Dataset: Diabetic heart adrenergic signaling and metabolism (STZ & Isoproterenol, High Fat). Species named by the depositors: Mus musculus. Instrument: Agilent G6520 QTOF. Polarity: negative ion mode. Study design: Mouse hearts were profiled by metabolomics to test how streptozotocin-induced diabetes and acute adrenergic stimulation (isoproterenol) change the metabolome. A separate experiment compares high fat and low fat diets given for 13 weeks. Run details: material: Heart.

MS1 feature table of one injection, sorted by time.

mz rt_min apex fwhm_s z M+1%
155.963 18.89 9.2e2 4 - -
138.955 18.89 8.9e2 4 - -
501.281 18.89 8.2e2 8 - -
418.248 18.89 6.2e2 12 - -
162.855 18.89 5.9e2 4 - -
314.921 18.89 5.7e2 8 - -
197.822 18.89 5.6e2 7 - -
255.250 18.90 1.1e3 7 - -
268.917 18.90 8.3e2 5 - -
247.060 18.90 7.3e2 8 - -
444.262 18.90 6.3e2 5 - -
255.837 18.90 5.6e2 8 - -
297.840 18.92 1.2e3 5 - -
435.298 18.92 1.1e3 8 - -
160.856 18.92 8.3e2 7 - -
476.345 18.92 7.7e2 8 - -
139.046 18.92 7.0e2 8 - -
462.287 18.94 1.2e3 9 - -
174.074 18.94 7.9e2 7 - -
416.283 18.94 7.1e2 9 - -
419.277 18.94 6.7e2 14 - -
290.922 18.94 5.7e2 7 - -
409.294 18.94 5.7e2 7 - -
473.291 18.95 9.3e2 9 - -
195.922 18.95 6.4e2 8 - -
364.246 18.97 6.5e2 5 - -
515.297 18.99 6.9e2 11 - -
177.041 18.99 5.8e2 16 - -
462.274 19.00 1.1e3 29 - -
442.874 19.00 5.7e2 7 - -
503.277 19.02 1.2e3 38 - -
235.925 19.02 9.5e2 19 - -
174.059 19.02 6.1e2 7 - -
283.267 19.04 7.7e2 12 - -
198.902 19.04 6.8e2 11 - -
211.932 19.04 6.0e2 22 - -
289.912 19.05 1.1e3 14 - -
290.907 19.05 1.0e3 21 - -
219.845 19.05 8.0e2 12 - -
513.296 19.05 7.0e2 22 - -
176.902 19.07 1.2e3 9 - -
325.022 19.09 1.2e3 10 - -
459.304 19.09 8.5e2 7 - -
365.891 19.09 7.6e2 22 - -
338.898 19.09 6.8e2 10 - -
435.282 19.10 1.1e3 8 - -
364.239 19.10 8.5e2 30 - -
490.291 19.10 7.5e2 23 - -
505.278 19.10 7.3e2 11 - -
465.254 19.10 6.2e2 16 - -
450.313 19.12 8.2e2 42 - -
327.020 19.12 5.7e2 14 - -
352.859 19.14 8.8e2 23 - -
501.273 19.14 7.9e2 12 - -
517.277 19.14 6.3e2 17 - -
959.976 19.15 1.1e3 32 - -
141.016 19.15 6.3e2 26 - -
215.916 19.15 6.0e2 31 - -
367.884 19.15 5.7e2 9 - -
435.284 19.17 1.2e3 107 - -
476.333 19.17 1.0e3 38 - -
477.268 19.17 8.7e2 21 - -
162.839 19.17 7.0e2 48 - -
345.093 19.17 6.8e2 24 - -
257.925 19.19 1.1e3 13 - -
635.358 19.19 8.4e2 25 - -
278.153 19.19 7.3e2 22 - -
281.248 19.19 5.7e2 13 - -
96.971 19.20 1.2e3 8 - -
299.821 19.20 8.7e2 24 - -
255.822 19.20 6.0e2 19 - -
274.053 19.20 5.7e2 14 - -
339.034 19.20 5.6e2 20 - -
261.129 19.20 5.6e2 14 - -
581.366 19.22 1.0e3 94 - -
338.893 19.22 6.8e2 12 - -
325.018 19.24 1.3e3 11 - -
289.909 19.24 9.2e2 13 - -
532.316 19.24 6.3e2 15 - -
264.040 19.25 8.2e2 9 - -
475.300 19.25 6.1e2 19 - -
249.037 19.25 5.9e2 11 - -
423.275 19.27 1.1e3 144 - -
617.347 19.27 7.0e2 33 - -
160.842 19.27 6.6e2 103 - -
219.847 19.27 6.2e2 17 - -
958.246 19.27 5.7e2 12 - -
136.893 19.29 7.1e2 34 - -
197.806 19.29 6.2e2 9 - -
330.919 19.30 7.6e2 16 - -
297.822 19.30 7.3e2 15 - -
515.286 19.30 7.1e2 26 - -
274.056 19.30 5.9e2 6 - -
504.299 19.32 8.3e2 15 - -
459.307 19.34 7.3e2 31 - -
673.363 19.34 6.2e2 19 - -
397.865 19.35 6.1e2 20 - -
314.906 19.37 1.0e3 34 - -
273.884 19.39 1.0e3 11 - -
116.929 19.39 9.8e2 61 - -
